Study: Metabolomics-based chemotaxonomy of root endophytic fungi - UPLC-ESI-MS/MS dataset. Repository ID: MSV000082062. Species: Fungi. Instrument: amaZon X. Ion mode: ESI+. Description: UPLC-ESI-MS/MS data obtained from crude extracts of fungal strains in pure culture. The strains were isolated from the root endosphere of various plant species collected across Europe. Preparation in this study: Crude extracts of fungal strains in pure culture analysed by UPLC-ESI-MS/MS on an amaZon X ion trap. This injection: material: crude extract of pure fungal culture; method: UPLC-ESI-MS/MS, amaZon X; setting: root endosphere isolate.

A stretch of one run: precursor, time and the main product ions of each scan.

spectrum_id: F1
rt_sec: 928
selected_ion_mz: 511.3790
Mz: [297.178, 309.225, 327.060, 361.290, 405.222, 465.225, 467.209, 469.191, 470.281, 471.094, 472.181, 478.415, 492.347, 494.324]
y: [241, 222, 286, 253, 218, 201, 1000, 458, 658, 222, 476, 274, 244, 223]

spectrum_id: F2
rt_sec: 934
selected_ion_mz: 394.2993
Mz: [134.099, 199.115, 211.116, 225.078, 251.165, 252.140, 267.098, 268.146, 269.127, 309.168, 322.226, 323.245, 335.312, 336.240]
y: [335, 98, 81, 64, 85, 54, 180, 1000, 389, 105, 118, 177, 156, 68]

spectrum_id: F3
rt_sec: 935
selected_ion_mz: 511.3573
Mz: [225.084, 257.176, 270.272, 283.178, 378.147, 405.228, 439.365, 449.304, 467.166, 468.176, 469.272, 471.462, 495.445, 509.192]
y: [166, 370, 249, 168, 261, 266, 150, 330, 1000, 163, 281, 173, 240, 147]

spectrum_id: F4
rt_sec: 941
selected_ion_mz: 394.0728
Mz: [134.088, 199.062, 211.122, 213.137, 227.113, 251.157, 267.108, 268.127, 269.161, 270.187, 322.238, 323.209, 335.227, 336.235]
y: [664, 92, 102, 55, 66, 55, 181, 1000, 336, 64, 295, 330, 143, 113]

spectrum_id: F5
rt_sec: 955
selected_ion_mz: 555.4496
Mz: [298.219, 328.084, 361.069, 391.241, 405.183, 423.134, 493.265, 511.034, 511.239, 512.337, 513.382, 525.366, 536.357, 538.266]
y: [526, 433, 536, 557, 463, 688, 670, 929, 1000, 360, 490, 551, 516, 781]

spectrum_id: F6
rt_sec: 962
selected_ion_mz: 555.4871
Mz: [211.085, 215.062, 257.239, 313.064, 314.061, 368.198, 379.245, 423.261, 449.204, 472.178, 493.097, 495.189, 499.422, 511.177]
y: [220, 360, 235, 312, 210, 221, 341, 264, 324, 254, 345, 327, 331, 1000]

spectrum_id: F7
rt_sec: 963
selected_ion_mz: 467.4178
Mz: [239.065, 261.016, 283.107, 353.073, 358.679, 383.053, 405.177, 421.252, 423.122, 447.541, 448.171, 449.442, 450.211, 451.321]
y: [491, 189, 243, 198, 391, 253, 269, 257, 1000, 166, 201, 292, 225, 302]

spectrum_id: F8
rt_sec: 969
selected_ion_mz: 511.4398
Mz: [215.112, 229.126, 283.258, 325.162, 380.198, 383.069, 405.153, 423.211, 446.397, 449.263, 467.205, 468.193, 495.293, 509.290]
y: [207, 240, 202, 167, 273, 168, 266, 553, 201, 155, 1000, 362, 208, 172]

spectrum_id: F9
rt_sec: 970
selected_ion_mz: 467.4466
Mz: [198.895, 239.105, 283.138, 327.191, 335.168, 337.172, 339.134, 355.102, 421.207, 423.219, 449.079, 449.354, 450.257, 451.225]
y: [314, 594, 738, 323, 418, 310, 474, 291, 432, 1000, 464, 532, 263, 317]

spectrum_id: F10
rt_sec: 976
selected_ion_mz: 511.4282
Mz: [258.071, 283.197, 301.178, 335.155, 378.960, 413.367, 423.171, 426.264, 467.188, 468.175, 469.229, 493.347, 494.425, 495.075]
y: [151, 598, 179, 157, 167, 182, 501, 191, 1000, 303, 243, 412, 336, 201]

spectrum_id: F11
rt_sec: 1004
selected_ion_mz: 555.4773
Mz: [259.092, 327.195, 379.151, 396.272, 449.247, 478.450, 493.216, 496.432, 511.180, 511.336, 512.218, 537.424, 539.257, 553.256]
y: [194, 181, 273, 182, 154, 263, 294, 166, 1000, 191, 201, 269, 225, 256]

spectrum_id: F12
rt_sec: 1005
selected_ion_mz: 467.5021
Mz: [239.128, 240.081, 283.148, 311.053, 339.120, 355.023, 361.092, 364.022, 368.271, 374.741, 378.206, 423.206, 449.448, 451.300]
y: [454, 243, 517, 150, 179, 197, 181, 159, 188, 161, 223, 1000, 202, 485]

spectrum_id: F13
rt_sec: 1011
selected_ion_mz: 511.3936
Mz: [283.172, 321.156, 377.116, 379.094, 405.146, 449.164, 467.178, 468.249, 492.431, 493.125, 493.324, 495.388, 503.460, 509.341]
y: [388, 469, 909, 746, 700, 638, 1000, 848, 516, 459, 755, 495, 628, 704]

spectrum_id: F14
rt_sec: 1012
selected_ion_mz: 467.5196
Mz: [239.075, 268.991, 283.172, 335.126, 355.075, 361.237, 379.180, 393.210, 405.143, 421.229, 423.139, 424.158, 451.356, 463.233]
y: [319, 170, 385, 262, 449, 290, 274, 160, 406, 275, 1000, 356, 302, 180]

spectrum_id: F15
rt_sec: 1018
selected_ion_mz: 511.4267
Mz: [227.053, 283.053, 283.298, 318.053, 423.045, 449.176, 460.398, 461.335, 465.331, 467.213, 468.210, 469.084, 491.410, 494.300]
y: [162, 155, 178, 135, 140, 225, 122, 140, 120, 1000, 170, 115, 132, 318]

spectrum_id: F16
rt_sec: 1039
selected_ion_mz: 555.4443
Mz: [287.143, 362.303, 405.178, 411.084, 412.303, 443.147, 493.208, 511.306, 512.230, 532.022, 532.929, 536.116, 538.448, 539.485]
y: [195, 170, 216, 166, 176, 199, 242, 1000, 630, 275, 167, 223, 622, 232]

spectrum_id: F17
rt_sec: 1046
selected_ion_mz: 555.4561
Mz: [211.225, 258.991, 405.106, 423.181, 449.192, 465.116, 467.178, 493.183, 494.172, 511.188, 512.271, 538.445, 553.184, 553.427]
y: [219, 143, 211, 335, 156, 146, 237, 506, 144, 743, 271, 1000, 163, 143]

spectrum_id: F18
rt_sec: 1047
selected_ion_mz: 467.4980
Mz: [239.053, 283.124, 300.179, 316.147, 328.148, 335.015, 337.167, 355.095, 400.303, 418.341, 423.201, 424.252, 447.374, 451.202]
y: [429, 604, 197, 216, 171, 152, 244, 415, 166, 223, 1000, 172, 206, 457]

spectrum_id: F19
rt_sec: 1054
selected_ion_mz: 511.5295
Mz: [171.084, 283.161, 327.117, 328.084, 379.120, 422.868, 428.210, 449.159, 464.022, 467.198, 468.149, 493.458, 494.218, 495.198]
y: [95, 272, 102, 107, 104, 93, 94, 205, 99, 1000, 259, 184, 141, 177]

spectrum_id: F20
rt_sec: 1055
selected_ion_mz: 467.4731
Mz: [239.077, 283.133, 337.219, 354.972, 361.230, 379.186, 381.333, 416.475, 423.181, 447.252, 448.253, 450.328, 451.176, 465.140]
y: [431, 514, 223, 322, 260, 200, 257, 244, 1000, 211, 228, 196, 311, 270]

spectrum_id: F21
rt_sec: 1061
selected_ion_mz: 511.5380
Mz: [215.032, 283.171, 287.136, 300.116, 379.257, 405.183, 442.803, 449.205, 465.392, 467.271, 468.182, 493.211, 494.286, 495.297]
y: [234, 342, 224, 200, 320, 179, 165, 195, 263, 1000, 176, 170, 254, 427]

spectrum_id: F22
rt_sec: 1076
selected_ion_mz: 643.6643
Mz: [259.108, 333.092, 335.192, 336.140, 337.224, 338.248, 339.193, 412.206, 513.320, 513.837, 597.459, 598.421, 599.219, 615.487]
y: [75, 97, 715, 125, 1000, 192, 139, 60, 119, 100, 177, 124, 269, 241]

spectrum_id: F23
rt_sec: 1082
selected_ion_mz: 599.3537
Mz: [317.173, 467.233, 512.318, 519.246, 521.296, 537.275, 542.534, 544.742, 555.266, 556.241, 580.147, 589.313, 590.112, 597.265]
y: [249, 246, 309, 1000, 264, 234, 193, 241, 859, 207, 197, 309, 214, 413]

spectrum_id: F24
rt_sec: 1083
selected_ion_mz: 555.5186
Mz: [271.147, 391.962, 423.239, 475.256, 493.253, 511.211, 511.353, 512.154, 533.586, 533.847, 535.467, 536.070, 537.270, 549.372]
y: [298, 256, 326, 597, 334, 1000, 330, 315, 290, 324, 325, 273, 309, 358]

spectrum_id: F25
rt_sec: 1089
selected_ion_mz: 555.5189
Mz: [316.994, 424.178, 449.152, 455.101, 474.260, 493.313, 511.150, 512.144, 513.218, 518.584, 522.429, 531.401, 537.178, 538.427]
y: [249, 327, 190, 257, 206, 334, 1000, 175, 378, 156, 226, 162, 408, 242]

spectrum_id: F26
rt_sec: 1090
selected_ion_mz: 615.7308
Mz: [327.191, 335.276, 337.249, 339.268, 491.339, 503.363, 505.448, 517.377, 523.444, 524.368, 541.478, 597.422, 598.432, 599.462]
y: [80, 108, 113, 116, 99, 122, 128, 99, 287, 78, 107, 1000, 342, 122]

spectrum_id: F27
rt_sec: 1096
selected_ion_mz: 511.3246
Mz: [296.085, 422.271, 423.263, 430.494, 450.136, 467.317, 471.759, 487.441, 488.759, 491.110, 493.338, 494.150, 495.941, 509.267]
y: [226, 1000, 866, 201, 194, 443, 200, 239, 332, 198, 201, 210, 221, 555]

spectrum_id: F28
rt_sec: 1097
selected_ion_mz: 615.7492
Mz: [335.232, 337.191, 489.355, 505.388, 517.414, 523.429, 531.324, 541.470, 542.369, 557.368, 559.438, 597.460, 598.445, 599.365]
y: [71, 88, 63, 108, 87, 247, 67, 163, 64, 79, 84, 1000, 499, 117]

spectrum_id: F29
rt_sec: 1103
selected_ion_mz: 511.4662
Mz: [405.177, 423.134, 424.287, 431.351, 447.098, 451.156, 467.156, 468.229, 484.332, 489.964, 491.315, 493.130, 494.117, 503.752]
y: [195, 216, 211, 205, 255, 173, 1000, 280, 180, 192, 188, 305, 160, 208]

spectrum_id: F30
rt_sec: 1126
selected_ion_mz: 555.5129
Mz: [361.871, 362.803, 405.162, 455.097, 495.076, 496.772, 498.140, 510.764, 511.212, 512.185, 536.092, 537.279, 548.490, 553.746]
y: [192, 198, 189, 216, 141, 169, 224, 152, 1000, 184, 327, 314, 142, 141]
